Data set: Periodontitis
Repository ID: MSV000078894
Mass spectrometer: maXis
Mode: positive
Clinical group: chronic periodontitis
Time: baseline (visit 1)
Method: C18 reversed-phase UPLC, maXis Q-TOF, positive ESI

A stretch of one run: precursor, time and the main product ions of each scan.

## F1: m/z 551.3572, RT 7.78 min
MZ = 142.059 156.072 184.109 199.096 200.103 215.083 321.377 331.191 341.297 359.240 465.244 466.840 486.142 507.508 533.716 548.311 549.286 551.353
Int. = 70 42 28 25 27 64 34 31 57 27 87 26 35 26 23 44 26 999

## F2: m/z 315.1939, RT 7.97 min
MZ = 136.928 180.950 215.893 231.909 234.866 272.926 282.137 292.936 294.919 301.882 305.250 308.905 315.194
Int. = 36 53 55 55 54 36 64 42 46 53 57 53 999

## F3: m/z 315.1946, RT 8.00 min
MZ = 136.928 143.994 147.026 162.951 172.946 215.861 219.170 221.860 232.898 237.883 248.898 248.937 249.904 259.912 263.260 269.922 271.922 289.903 290.897 292.906 301.908 315.193
Int. = 70 75 65 93 63 65 87 66 83 72 76 66 96 72 70 70 105 101 78 67 70 999

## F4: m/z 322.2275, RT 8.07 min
MZ = 112.027 130.998 149.013 167.020 200.088 217.132 223.051 237.069 271.921 279.154 282.907 285.174 285.280 290.901 292.892 295.894 296.904 298.070 303.186 306.897 320.225 322.226
Int. = 263 105 129 142 86 175 86 84 89 147 77 223 86 240 87 93 84 99 102 82 103 999

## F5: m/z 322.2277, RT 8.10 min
MZ = 131.001 181.095 223.933 252.918 255.885 265.098 274.876 279.156 279.884 281.891 283.147 284.689 290.897 291.905 293.192 296.044 298.915 299.903 303.176 304.084 308.907 322.229
Int. = 543 335 351 494 362 335 412 318 318 362 357 346 527 560 379 318 533 692 428 335 307 999

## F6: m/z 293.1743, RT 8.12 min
MZ = 104.108 118.922 136.931 154.942 162.944 172.953 180.956 181.046 184.073 190.964 192.959 194.909 198.966 210.966 228.983 233.896 241.003 243.931 260.912 265.845 275.176 293.172
Int. = 110 57 260 54 79 101 129 53 107 45 87 44 74 111 81 74 45 47 71 53 68 999

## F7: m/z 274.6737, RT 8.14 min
MZ = 104.107 112.991 118.921 136.932 154.941 158.924 172.955 184.076 192.956 198.931 198.964 210.968 212.937 214.919 216.941 230.931 234.953 235.947 252.962 257.968 260.917 269.923
Int. = 188 129 191 260 113 124 165 147 171 623 208 201 135 171 434 189 999 178 392 154 127 129

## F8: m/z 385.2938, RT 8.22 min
MZ = 249.930 285.170 300.889 303.194 317.851 318.857 320.982 325.244 327.665 328.881 330.898 331.869 338.913 339.773 346.900 352.866 359.879 363.078 366.195 369.380 380.896 385.292
Int. = 73 106 94 93 78 112 73 79 83 93 87 94 76 83 85 78 73 88 98 75 83 999

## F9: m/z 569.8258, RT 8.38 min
MZ = 130.066 338.195 381.716 424.728 439.734 446.746 454.228 467.832 488.281 502.286 502.785 503.283 514.971 545.313 552.816 553.316 553.824 566.815 567.314 567.815 568.316 569.823
Int. = 129 68 68 74 76 72 53 66 66 78 102 128 56 60 81 56 60 999 947 494 186 756

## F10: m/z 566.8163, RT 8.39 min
MZ = 130.066 169.078 295.192 403.236 408.716 429.747 446.934 447.241 452.217 459.819 496.218 496.290 500.814 502.280 502.784 517.321 536.972 543.990 552.808 553.314 565.242 566.817
Int. = 62 39 41 39 43 43 39 55 40 38 41 57 41 75 51 38 41 44 59 62 49 999

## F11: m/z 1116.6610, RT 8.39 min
MZ = 567.315 1069.549 1116.658
Int. = 30 26 999

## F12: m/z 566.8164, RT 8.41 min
MZ = 130.066 355.190 378.699 410.248 417.237 431.736 446.729 459.773 473.790 492.777 496.286 496.790 497.281 502.782 503.280 503.802 504.284 544.317 552.824 553.311 558.356 566.815
Int. = 73 39 39 40 39 39 49 57 41 39 57 49 54 54 42 96 58 48 89 87 52 999

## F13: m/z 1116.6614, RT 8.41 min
MZ = 991.072 1116.660
Int. = 56 999

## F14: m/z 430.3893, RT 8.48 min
MZ = 200.955 216.982 243.030 253.910 311.295 312.298 313.299 318.906 332.853 337.198 340.892 353.389 359.898 362.373 364.902 369.839 386.854 389.192 409.820 410.848 419.759 430.390
Int. = 55 49 47 51 999 279 68 38 67 45 47 46 54 51 39 52 80 55 49 54 55 352

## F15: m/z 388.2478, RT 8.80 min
MZ = 134.096 147.004 148.114 149.100 176.106 194.123 211.074 276.124 281.974 297.915 300.893 311.888 328.888 336.919 338.316 340.881 346.900 349.871 359.867 361.860 364.907 388.248
Int. = 52 44 67 42 66 111 43 61 49 44 61 48 98 46 46 47 61 44 50 42 85 999

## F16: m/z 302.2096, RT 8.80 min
MZ = 194.138 194.913 212.918 218.923 242.758 248.939 258.919 266.955 302.210
Int. = 85 103 110 54 82 98 59 59 999

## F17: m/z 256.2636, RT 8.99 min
MZ = 116.107 152.951 158.927 185.931 194.910 198.920 200.944 203.926 212.924 213.925 214.917 216.926 217.959 221.923 226.935 230.926 232.919 234.939 239.937 248.937 252.957 256.263
Int. = 123 68 121 92 104 116 64 66 98 60 115 106 76 52 59 95 80 190 125 67 59 999

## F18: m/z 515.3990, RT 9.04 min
MZ = 112.027 121.033 131.001 185.123 223.048 231.142 295.194 313.205 331.217 332.229 349.769 350.258 350.759 351.260 351.762 352.254 387.240 388.241 405.251 515.397
Int. = 220 21 71 20 146 162 50 126 74 21 28 999 533 214 32 27 80 24 34 176

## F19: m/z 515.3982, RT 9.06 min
MZ = 112.029 121.034 131.001 212.131 223.048 231.143 232.146 241.059 295.191 313.201 314.203 331.211 332.224 350.256 350.758 351.256 387.240 405.243 428.000 433.448 475.806 507.170
Int. = 816 128 148 75 406 969 108 97 184 250 120 237 83 999 419 163 226 87 64 64 73 69

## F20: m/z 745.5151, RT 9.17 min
MZ = 295.195 296.199 313.206 314.206 331.216 332.218 349.223 357.229 369.230 387.242 388.245 415.236 416.240 417.243 433.247 434.251 534.872 625.469 699.505 700.508 701.507 745.513
Int. = 512 108 772 128 745 164 58 42 169 213 52 999 166 40 152 54 31 65 405 191 48 289

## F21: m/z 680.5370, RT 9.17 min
MZ = 231.143 350.260 350.761 351.261 353.269 354.270 387.242 515.398 515.899 516.400 516.900
Int. = 99 499 238 65 999 217 23 426 296 86 24

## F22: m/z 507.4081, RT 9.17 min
MZ = 104.040 207.068 208.070 223.154 297.223 313.276 316.243 342.111 342.269 342.771 343.270 343.772 371.263 372.269 373.263 389.271 391.270 392.274 415.231 433.237 456.211 507.405
Int. = 64 104 118 67 126 200 64 68 999 903 401 116 467 214 104 363 74 65 99 73 94 261

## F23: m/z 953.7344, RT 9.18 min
MZ = 226.951 293.183 293.205 295.197 299.223 311.188 313.203 331.214 332.219 369.233 369.740 370.235 387.244 603.464 621.365 622.369 623.455 624.453 625.454 699.505 820.444 953.726
Int. = 91 168 136 241 96 104 287 195 104 228 180 128 180 113 108 91 999 219 220 104 135 351

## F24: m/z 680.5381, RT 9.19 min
MZ = 231.144 350.260 350.761 351.261 353.269 354.271 387.243 515.399 515.900 516.400 516.902
Int. = 104 543 263 63 999 216 28 459 331 122 27

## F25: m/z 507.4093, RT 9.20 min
MZ = 156.066 207.072 209.067 223.155 224.150 240.242 293.034 313.274 331.291 342.270 342.773 343.270 343.768 356.687 371.263 372.265 373.258 389.277 391.279 428.283 447.292 507.406
Int. = 66 351 81 58 65 76 60 119 79 999 557 395 112 63 368 161 208 96 78 82 81 174

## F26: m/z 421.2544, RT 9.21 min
MZ = 147.990 299.180 317.200 335.212 336.208 350.254 353.265 354.270 355.281 375.243 379.222 419.236
Int. = 62 82 104 111 88 61 999 199 59 49 65 93

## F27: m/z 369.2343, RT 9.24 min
MZ = 112.028 131.001 149.014 223.049 231.144 295.196 296.196 313.207 314.208 331.216 332.220 349.226 350.258 350.760 351.260 351.764 359.262 359.765
Int. = 89 90 54 97 80 110 37 85 40 124 30 24 999 476 133 23 48 45

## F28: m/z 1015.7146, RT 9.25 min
MZ = 353.266 391.271 418.271 477.013 487.200 497.987 644.344 650.428 681.138 681.391 682.146 685.435 685.514 686.437 687.440 1015.716
Int. = 64 38 32 49 49 54 37 45 61 54 38 999 100 291 63 59

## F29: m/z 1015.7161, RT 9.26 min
MZ = 287.190 353.263 354.267 391.260 525.668 587.174 591.217 633.848 684.431 685.435 685.546 686.437 687.439 688.453 704.463 1015.719
Int. = 72 67 48 83 61 36 39 60 57 999 63 536 155 110 38 56

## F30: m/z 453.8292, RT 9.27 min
MZ = 272.074 288.688 295.195 296.197 302.895 313.205 314.207 331.216 332.220 349.230 350.262 353.263 359.735 369.230 387.247 414.008 415.236 416.239 422.061 433.249 435.219 453.831
Int. = 69 143 385 126 66 559 210 842 111 122 111 108 67 97 95 67 999 252 66 423 68 202

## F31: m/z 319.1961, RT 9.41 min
MZ = 97.966 109.102 124.987 145.031 147.114 149.068 151.108 216.139 245.228 252.908 281.174 281.252 299.193 309.189 310.699 317.196 319.193
Int. = 141 173 156 170 150 229 147 170 110 229 122 116 127 167 110 150 999

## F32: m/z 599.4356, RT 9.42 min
MZ = 147.125 198.981 262.103 284.923 319.194 320.197 323.186 337.205 338.210 339.225 355.217 356.217 357.203 447.123 458.836 517.624 554.228 561.421 599.433
Int. = 42 44 49 43 593 132 36 999 100 33 218 68 32 45 28 46 46 42 95

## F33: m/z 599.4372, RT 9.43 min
MZ = 302.861 313.202 319.193 320.195 323.188 325.240 337.204 338.206 341.193 353.264 355.214 357.231 561.409 599.436
Int. = 58 71 430 174 42 59 999 208 65 39 116 49 74 139

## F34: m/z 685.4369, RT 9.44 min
MZ = 184.072 319.191 337.199 348.219 353.266 354.271 355.227 355.274 382.217 414.504 520.226 645.361 649.448 650.466 681.422 682.431 683.401 683.519 685.431
Int. = 61 28 30 42 999 363 45 63 48 45 38 67 36 32 41 62 56 32 133

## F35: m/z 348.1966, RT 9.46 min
MZ = 112.028 124.995 173.939 183.972 203.140 219.175 220.176 231.146 265.200 287.696 297.904 300.917 302.891 313.206 314.118 317.143 320.896 324.738 331.208 335.153 336.158 348.195
Int. = 50 50 53 59 80 537 133 95 50 54 52 50 73 65 72 155 56 54 66 462 111 999

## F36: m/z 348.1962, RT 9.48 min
MZ = 127.009 131.004 196.124 203.143 219.175 220.178 221.170 232.164 259.165 262.927 302.879 305.086 313.204 317.143 318.143 320.897 325.081 331.209 335.151 336.159 337.770 348.194
Int. = 73 49 36 148 475 104 40 47 38 65 39 51 70 203 38 70 38 60 371 69 37 999

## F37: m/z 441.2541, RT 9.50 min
MZ = 111.983 112.992 131.005 177.012 240.087 241.152 321.211 322.213 323.214 339.221 340.223 341.223 343.220 357.231 358.233 359.241 374.831 395.248 396.251 413.261 438.282 441.253
Int. = 49 90 82 48 56 57 556 108 76 999 284 46 54 301 59 66 59 236 88 69 81 206

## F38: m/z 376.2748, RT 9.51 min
MZ = 103.023 131.004 149.007 155.009 223.041 231.047 237.923 295.193 297.709 314.211 321.212 323.228 333.242 339.220 340.219 351.746 352.253 357.278 357.782 358.262 359.215 376.269
Int. = 176 188 176 346 233 176 197 224 185 161 373 152 140 194 158 176 170 128 227 295 173 999

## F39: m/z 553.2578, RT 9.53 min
MZ = 119.081 122.055 130.997 228.975 281.180 285.115 286.108 295.198 301.210 339.221 376.273 376.780 411.134 419.181 420.185 480.795 506.821 550.402 551.377 553.255
Int. = 37 31 29 27 28 19 27 18 19 33 47 21 27 106 64 27 23 23 18 999

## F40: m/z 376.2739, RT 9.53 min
MZ = 112.025 114.023 130.999 145.017 149.012 154.943 295.197 324.039 330.873 339.220 340.231 353.745 357.270 357.765 365.224 376.275
Int. = 538 285 445 313 785 351 252 263 395 730 241 313 587 593 258 999

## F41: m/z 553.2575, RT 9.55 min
MZ = 231.114 240.035 243.114 276.071 285.112 337.206 339.233 365.249 376.271 377.276 406.222 419.184 420.194 425.184 437.425 495.260 495.705 510.824 551.389 551.430 553.257
Int. = 16 17 15 15 22 11 13 18 12 17 18 110 40 16 18 11 17 12 13 14 999

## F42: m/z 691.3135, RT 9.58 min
MZ = 104.106 184.074 283.141 308.294 335.223 343.199 372.249 421.242 498.785 526.842 526.928 551.510 553.268 649.673 669.978 671.394 688.467 689.165 691.314
Int. = 34 185 37 27 67 31 37 27 34 28 35 30 38 36 42 24 24 27 999

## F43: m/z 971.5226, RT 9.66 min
MZ = 264.264 308.266 335.220 336.223 337.226 339.262 391.164 581.234 659.288 659.386 660.287 661.297 662.299 677.290 954.742 971.510
Int. = 33 41 999 168 47 36 38 32 626 44 320 53 34 45 40 143

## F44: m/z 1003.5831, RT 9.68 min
MZ = 367.281 368.286 659.287 660.290 661.291 677.297 685.437 686.432
Int. = 130 42 999 410 84 38 38 27

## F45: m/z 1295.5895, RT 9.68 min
MZ = 659.288 660.290 661.290 677.287 977.932 1295.585
Int. = 999 372 72 29 33 149

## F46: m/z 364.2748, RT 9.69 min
MZ = 112.028 112.992 131.003 181.055 223.052 226.953 239.152 253.263 256.159 276.091 307.086 309.091 309.206 314.086 326.080 327.216 328.233 343.187 345.229 347.141 355.205 364.273
Int. = 152 61 163 72 83 62 71 59 73 67 107 71 64 67 66 105 67 65 81 65 67 999

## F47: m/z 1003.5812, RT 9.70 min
MZ = 309.381 339.290 345.209 346.214 348.108 365.267 367.280 368.286 659.286 660.285 661.295 662.509 677.291 685.433 686.441 687.448 689.507 692.335 828.410 839.719 1001.725 1003.590
Int. = 29 40 37 45 29 31 142 42 999 394 84 33 35 273 134 42 30 30 36 30 33 49

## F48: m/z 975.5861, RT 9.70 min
MZ = 264.271 335.221 336.214 339.285 340.288 341.294 659.287 659.789 660.286 661.293 662.296 677.297 701.323 975.581
Int. = 22 122 64 202 48 21 999 22 454 107 28 51 21 54

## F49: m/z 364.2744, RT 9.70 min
MZ = 130.999 149.017 224.153 226.143 280.120 299.225 300.885 307.100 309.213 321.912 327.220 328.213 343.275 343.779 345.225 364.271
Int. = 550 251 224 269 273 220 312 286 260 295 321 304 242 224 290 999

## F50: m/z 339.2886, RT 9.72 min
MZ = 164.099 167.976 230.923 251.917 267.914 270.081 295.204 329.247 336.275 337.149 337.230 337.268 339.287
Int. = 63 68 55 63 88 55 57 80 71 85 95 47 999

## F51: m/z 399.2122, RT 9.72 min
MZ = 147.118 148.118 161.134 281.214 297.211 299.182 299.227 315.224 317.236 328.032 330.063 356.140 360.233 364.089 365.147 367.768 370.814 373.258 374.971 376.653 377.162 399.211
Int. = 153 121 52 74 75 49 120 88 123 60 54 112 63 56 136 54 64 46 59 119 85 999

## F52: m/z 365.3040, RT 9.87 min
MZ = 131.001 134.940 147.116 184.071 294.221 294.729 295.199 313.202 318.046 331.218 340.048 343.743 347.239 356.255 362.791 363.191 363.232 363.288 363.778 365.303
Int. = 48 83 38 37 60 47 87 94 54 60 55 56 38 44 48 38 41 53 85 999

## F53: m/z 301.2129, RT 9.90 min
MZ = 240.240 248.935 257.242 258.254 276.258 277.267 301.213
Int. = 134 49 138 170 129 52 999

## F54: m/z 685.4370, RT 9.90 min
MZ = 184.073 295.198 301.210 339.291 343.320 344.329 354.269 362.286 365.309 366.309 381.267 413.355 425.787 427.276 431.176 518.806 551.431 637.507 638.503 641.414 682.935 685.435
Int. = 38 32 48 36 27 27 41 27 34 51 32 45 27 47 28 27 28 46 47 38 27 999

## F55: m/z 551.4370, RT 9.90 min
MZ = 257.247 276.164 285.230 294.232 294.730 295.196 297.106 312.742 313.207 314.210 331.215 332.224 377.186 404.339 413.348 413.848 414.354 422.348 422.852 423.360 549.338 551.432
Int. = 114 99 131 205 114 360 107 98 520 104 451 382 128 210 475 153 120 196 196 119 999 165

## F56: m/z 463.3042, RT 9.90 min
MZ = 157.873 191.143 200.950 239.063 295.189 303.238 313.203 322.764 325.258 331.215 333.233 351.170 353.996 421.677 443.162 461.348 461.402 463.304
Int. = 82 82 96 82 116 162 192 107 93 157 98 54 81 79 88 142 61 999

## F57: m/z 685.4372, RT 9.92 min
MZ = 184.072 227.143 295.199 301.212 309.224 313.210 327.259 339.287 343.320 349.217 353.265 354.265 365.304 366.306 381.270 406.444 426.311 639.492 642.407 682.472 683.481 685.436
Int. = 61 28 34 25 35 30 31 40 25 24 24 27 27 45 61 22 30 25 38 26 32 999

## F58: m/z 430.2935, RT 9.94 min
MZ = 158.037 166.093 251.933 257.034 287.148 290.889 295.191 300.883 301.224 308.227 311.292 313.194 314.202 315.221 323.234 331.218 336.211 381.243 427.262 430.291
Int. = 79 62 89 84 54 77 58 52 75 63 63 129 58 76 66 67 85 63 95 999

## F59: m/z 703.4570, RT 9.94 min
MZ = 184.075 283.010 301.223 318.109 365.296 366.309 564.556 566.542 659.288 660.300 670.943 701.369 703.452
Int. = 244 46 60 78 131 56 56 111 192 100 60 44 999

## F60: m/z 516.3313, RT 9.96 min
MZ = 164.037 174.128 177.113 193.122 202.123 221.117 230.111 231.100 248.126 249.129 261.098 266.141 288.120 289.127 344.181 378.252 380.281 456.303 457.308 462.559 474.365 516.326
Int. = 60 90 57 59 151 85 159 63 146 100 66 180 88 58 117 60 58 119 64 58 59 999

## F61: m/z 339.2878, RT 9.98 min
MZ = 111.114 257.240 276.211 285.276 294.226 294.734 295.878 305.242 313.204 331.214 332.216 339.287
Int. = 405 443 603 471 669 500 594 603 528 952 594 999

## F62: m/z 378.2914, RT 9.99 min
MZ = 112.028 121.032 131.001 132.004 149.012 167.021 223.049 224.052 245.158 267.273 313.209 314.047 323.223 331.213 341.237 341.305 342.240 359.248 360.248 363.237 376.322 378.289
Int. = 155 16 79 13 53 20 119 13 95 15 10 9 32 21 62 9 27 80 23 10 9 999

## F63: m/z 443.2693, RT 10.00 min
MZ = 131.001 149.008 177.013 241.166 323.226 324.229 341.236 342.234 359.245 360.244 361.243 369.744 377.260 397.255 397.762 398.270 399.273 413.048 415.269 416.276 441.349 443.269
Int. = 64 95 110 70 372 78 655 193 866 169 104 76 115 261 59 96 61 68 103 98 67 999
